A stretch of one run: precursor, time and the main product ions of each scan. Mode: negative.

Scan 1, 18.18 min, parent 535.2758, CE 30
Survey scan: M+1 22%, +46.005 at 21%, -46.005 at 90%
-----
430.241(100)
71.893(91)
59.014(84)
133.990(82)
137.173(70)
128.141(67)
-----

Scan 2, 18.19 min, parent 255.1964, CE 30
-----
255.233(100)
255.198(7)
255.259(2)
255.162(1)
255.123(1)
-----

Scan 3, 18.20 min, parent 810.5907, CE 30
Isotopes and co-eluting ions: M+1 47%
-----
100.934(100)
158.976(65)
582.324(26)
104.119(24)
129.076(23)
-----

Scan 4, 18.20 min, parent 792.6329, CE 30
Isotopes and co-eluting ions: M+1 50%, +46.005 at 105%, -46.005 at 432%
-----
141.016(100)
109.591(26)
115.797(20)
426.593(20)
83.497(20)
101.621(18)
-----

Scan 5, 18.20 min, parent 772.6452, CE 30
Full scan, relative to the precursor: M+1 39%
-----
121.030(100)
309.280(98)
650.607(85)
310.284(33)
231.071(16)
-----

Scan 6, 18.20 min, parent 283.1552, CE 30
-----
201.025(100)
-----

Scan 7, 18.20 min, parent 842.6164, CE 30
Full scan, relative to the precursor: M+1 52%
-----
100.934(100)
158.975(69)
662.638(34)
89.025(25)
119.035(19)
274.137(14)
335.840(14)
138.901(13)
-----

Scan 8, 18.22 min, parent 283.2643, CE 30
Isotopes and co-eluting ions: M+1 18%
-----
283.264(100)
201.026(1)
-----

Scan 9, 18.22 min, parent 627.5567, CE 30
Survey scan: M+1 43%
-----
172.849(100)
545.953(97)
73.964(92)
412.286(90)
246.937(83)
-----

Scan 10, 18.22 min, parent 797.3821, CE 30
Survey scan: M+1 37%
-----
145.052(100)
112.986(99)
504.325(39)
254.172(34)
87.009(32)
-----

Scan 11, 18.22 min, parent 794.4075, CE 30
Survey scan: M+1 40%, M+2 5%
-----
141.017(100)
102.088(22)
271.144(22)
450.174(22)
217.764(21)
-----

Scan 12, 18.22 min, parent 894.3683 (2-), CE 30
-----
283.264(100)
284.268(62)
158.976(47)
638.608(29)
1326.307(26)
844.699(25)
1202.691(23)
609.606(22)
210.855(21)
-----

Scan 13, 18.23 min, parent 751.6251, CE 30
-----
709.635(100)
691.627(24)
710.638(12)
579.569(10)
553.723(4)
692.621(4)
107.901(3)
-----

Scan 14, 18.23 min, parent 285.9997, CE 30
-----
59.014(100)
151.920(37)
144.977(32)
-----

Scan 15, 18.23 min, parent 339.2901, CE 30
-----
339.287(100)
172.973(13)
56.931(12)
-----

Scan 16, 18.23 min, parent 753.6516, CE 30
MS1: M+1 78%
-----
753.652(100)
711.636(74)
369.038(29)
659.119(26)
-----

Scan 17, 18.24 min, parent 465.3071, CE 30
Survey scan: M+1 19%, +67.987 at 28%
-----
59.014(100)
405.282(25)
61.988(21)
168.076(11)
70.004(10)
-----

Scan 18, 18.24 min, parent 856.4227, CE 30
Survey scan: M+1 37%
-----
121.029(100)
372.749(8)
100.934(8)
471.366(8)
245.957(7)
398.169(7)
110.962(7)
136.049(7)
770.412(7)
-----

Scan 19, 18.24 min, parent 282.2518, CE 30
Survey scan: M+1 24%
-----
282.252(100)
99.046(8)
108.806(8)
162.759(7)
-----

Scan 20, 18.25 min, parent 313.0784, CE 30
-----
91.022(100)
59.014(8)
74.991(5)
297.048(3)
-----

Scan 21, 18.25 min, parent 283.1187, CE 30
-----
201.026(100)
-----

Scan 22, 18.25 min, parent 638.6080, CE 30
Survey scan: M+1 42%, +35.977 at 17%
-----
638.614(100)
323.334(8)
286.278(8)
394.371(8)
620.611(6)
70.957(6)
351.329(4)
202.841(3)
431.823(3)
216.754(3)
369.341(3)
162.185(3)
-----

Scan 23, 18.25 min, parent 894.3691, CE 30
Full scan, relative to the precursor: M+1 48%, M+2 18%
-----
243.124(100)
243.087(100)
100.934(50)
758.805(44)
219.181(41)
279.251(40)
241.110(40)
195.023(35)
-----

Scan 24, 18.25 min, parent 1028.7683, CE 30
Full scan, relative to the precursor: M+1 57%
-----
301.217(100)
1028.762(65)
281.249(35)
283.267(19)
257.225(18)
537.955(14)
382.131(14)
-----

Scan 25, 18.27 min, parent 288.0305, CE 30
-----
59.014(100)
227.973(15)
203.973(14)
228.980(5)
185.963(4)
73.882(2)
-----

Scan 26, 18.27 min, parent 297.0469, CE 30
-----
169.918(100)
196.952(94)
55.020(92)
-----

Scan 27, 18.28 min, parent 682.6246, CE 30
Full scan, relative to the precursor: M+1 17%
-----
624.607(100)
174.208(58)
401.882(56)
462.476(51)
-----

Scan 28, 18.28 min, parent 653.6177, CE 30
-----
653.620(100)
411.401(11)
410.396(11)
423.404(8)
605.598(6)
409.387(6)
635.610(6)
253.216(5)
422.400(4)
368.361(4)
254.221(4)
367.356(4)
617.605(4)
338.352(3)
255.252(3)
339.355(3)
426.385(3)
621.593(3)
408.384(2)
427.390(2)
385.363(2)
384.366(2)
-----

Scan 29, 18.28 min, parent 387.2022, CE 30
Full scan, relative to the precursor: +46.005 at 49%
-----
59.014(100)
141.017(61)
62.992(34)
290.055(29)
75.877(29)
308.142(28)
-----

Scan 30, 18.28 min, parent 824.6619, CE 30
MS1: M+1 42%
-----
173.045(100)
155.035(8)
173.081(8)
129.057(5)
111.045(4)
87.009(3)
775.501(3)
173.118(2)
774.483(2)
-----

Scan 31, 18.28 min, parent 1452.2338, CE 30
-----
281.249(100)
800.622(61)
295.266(44)
339.327(33)
379.667(18)
-----

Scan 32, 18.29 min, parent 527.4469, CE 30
-----
527.445(100)
88.408(9)
106.708(9)
75.741(8)
-----

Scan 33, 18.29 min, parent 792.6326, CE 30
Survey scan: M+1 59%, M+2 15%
-----
141.017(100)
650.610(4)
-----

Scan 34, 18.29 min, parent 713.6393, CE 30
-----
653.623(100)
652.617(16)
411.404(11)
423.404(9)
410.400(7)
253.217(7)
654.629(6)
651.609(6)
422.401(5)
367.359(5)
617.605(4)
368.360(4)
409.388(3)
605.603(3)
635.609(3)
254.221(3)
408.384(2)
-----

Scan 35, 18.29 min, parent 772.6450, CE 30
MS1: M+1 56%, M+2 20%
-----
121.029(100)
650.610(72)
651.613(10)
408.385(6)
337.348(4)
254.249(3)
602.586(3)
632.599(2)
424.381(2)
-----

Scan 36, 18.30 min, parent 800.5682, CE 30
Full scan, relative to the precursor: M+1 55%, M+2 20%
-----
148.952(100)
281.248(37)
295.264(28)
325.313(11)
339.324(10)
140.012(4)
253.219(3)
-----

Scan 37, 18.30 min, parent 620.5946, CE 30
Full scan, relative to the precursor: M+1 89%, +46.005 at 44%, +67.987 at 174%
-----
620.599(100)
378.374(95)
223.207(26)
335.332(22)
590.588(22)
352.358(21)
249.222(20)
394.369(15)
353.341(13)
588.574(13)
572.577(9)
379.378(7)
68.956(6)
254.249(4)
591.593(3)
392.391(2)
589.577(2)
252.234(2)
573.581(2)
-----

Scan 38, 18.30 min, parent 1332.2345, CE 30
-----
650.608(100)
651.615(15)
620.597(6)
673.394(6)
-----

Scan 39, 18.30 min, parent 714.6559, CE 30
-----
654.628(100)
653.621(14)
411.401(9)
423.404(9)
652.619(8)
254.221(7)
655.634(6)
253.218(6)
412.407(6)
368.361(5)
424.409(5)
410.393(5)
422.401(4)
369.365(3)
618.609(3)
636.618(3)
367.375(2)
-----

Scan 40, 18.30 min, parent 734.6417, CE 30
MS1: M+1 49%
-----
83.025(100)
112.986(32)
542.630(4)
139.875(4)
-----

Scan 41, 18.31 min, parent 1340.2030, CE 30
-----
774.592(100)
244.864(91)
273.784(90)
662.461(90)
954.897(89)
281.078(80)
-----

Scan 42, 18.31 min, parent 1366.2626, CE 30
-----
651.611(100)
652.619(95)
653.621(42)
997.201(37)
-----

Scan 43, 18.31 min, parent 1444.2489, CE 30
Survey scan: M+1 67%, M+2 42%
-----
1327.903(100)
1349.780(99)
383.656(94)
342.960(92)
786.736(91)
690.072(85)
305.989(79)
-----

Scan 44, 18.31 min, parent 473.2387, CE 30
-----
59.014(100)
87.009(70)
317.240(69)
151.075(59)
90.018(57)
-----

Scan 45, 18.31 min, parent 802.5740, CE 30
-----
148.952(100)
296.269(31)
150.949(22)
295.267(19)
150.057(19)
347.060(16)
748.600(14)
516.973(13)
234.832(13)
-----

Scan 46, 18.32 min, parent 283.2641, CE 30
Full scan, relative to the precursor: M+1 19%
-----
283.264(100)
201.025(1)
-----

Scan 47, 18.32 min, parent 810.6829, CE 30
-----
100.934(100)
158.975(72)
159.066(6)
97.066(5)
101.933(3)
101.024(3)
159.976(3)
-----

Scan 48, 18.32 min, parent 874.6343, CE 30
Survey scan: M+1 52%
-----
141.017(100)
801.686(23)
379.239(9)
150.053(8)
472.753(8)
95.121(8)
-----

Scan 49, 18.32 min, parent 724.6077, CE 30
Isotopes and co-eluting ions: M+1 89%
-----
614.412(100)
316.292(96)
87.670(83)
142.485(77)
-----

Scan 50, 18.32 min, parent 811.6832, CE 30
-----
100.934(100)
158.975(69)
101.934(24)
159.976(20)
159.067(6)
97.066(5)
101.025(3)
-----

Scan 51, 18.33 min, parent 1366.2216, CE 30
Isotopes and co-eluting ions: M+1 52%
-----
651.615(100)
652.614(76)
1159.348(75)
818.709(69)
994.308(69)
782.679(65)
252.196(56)
-----

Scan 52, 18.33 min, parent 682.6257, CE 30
-----
650.606(100)
665.042(28)
499.336(24)
191.237(22)
101.078(21)
81.873(21)
-----

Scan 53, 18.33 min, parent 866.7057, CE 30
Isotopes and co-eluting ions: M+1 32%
-----
215.092(100)
650.610(30)
278.499(12)
-----

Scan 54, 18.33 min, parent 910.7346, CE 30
-----
259.120(100)
259.086(27)
457.617(17)
445.296(15)
349.463(14)
214.435(13)
-----

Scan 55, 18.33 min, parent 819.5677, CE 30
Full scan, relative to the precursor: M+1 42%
-----
759.547(100)
760.551(47)
729.543(37)
687.532(36)
191.241(30)
125.930(28)
521.488(27)
249.202(26)
125.061(26)
164.857(25)
-----

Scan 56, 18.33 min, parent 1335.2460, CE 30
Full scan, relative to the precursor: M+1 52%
-----
682.637(100)
683.640(86)
949.998(16)
440.413(16)
-----

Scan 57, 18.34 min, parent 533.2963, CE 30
-----
59.014(100)
63.458(65)
102.002(57)
180.271(56)
157.775(55)
78.794(55)
251.431(54)
86.538(52)
195.679(51)
64.921(49)
-----

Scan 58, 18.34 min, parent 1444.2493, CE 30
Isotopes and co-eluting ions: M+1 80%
-----
779.640(100)
1127.451(95)
318.804(92)
502.690(91)
685.203(87)
629.024(87)
-----

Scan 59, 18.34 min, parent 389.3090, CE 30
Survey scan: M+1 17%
-----
59.014(100)
369.288(3)
87.009(3)
141.133(3)
-----

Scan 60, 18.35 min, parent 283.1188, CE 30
-----
201.026(100)
157.876(94)
-----

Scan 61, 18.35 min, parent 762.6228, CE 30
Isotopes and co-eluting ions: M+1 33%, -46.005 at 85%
-----
686.292(100)
88.322(87)
629.611(80)
235.486(75)
-----

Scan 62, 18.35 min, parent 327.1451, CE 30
-----
59.014(100)
81.514(47)
65.598(45)
258.643(43)
103.395(40)
63.724(40)
88.981(39)
-----

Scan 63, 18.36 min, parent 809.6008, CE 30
-----
100.933(100)
158.975(72)
98.939(6)
156.980(6)
157.050(6)
126.904(5)
-----

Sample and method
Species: Caenorhabditis elegans
Mass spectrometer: Thermo Orbitrap ID-X Tribrid
Study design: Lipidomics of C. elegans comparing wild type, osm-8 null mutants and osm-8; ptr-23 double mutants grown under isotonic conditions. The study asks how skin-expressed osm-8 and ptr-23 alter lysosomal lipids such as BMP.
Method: negative mode lipidomics, C18
Time: day 1 adult
Material: whole worms (day 1 adults)
Genotype: wild type
Medium: NGM plates with OP50, 51 mM NaCl
Title: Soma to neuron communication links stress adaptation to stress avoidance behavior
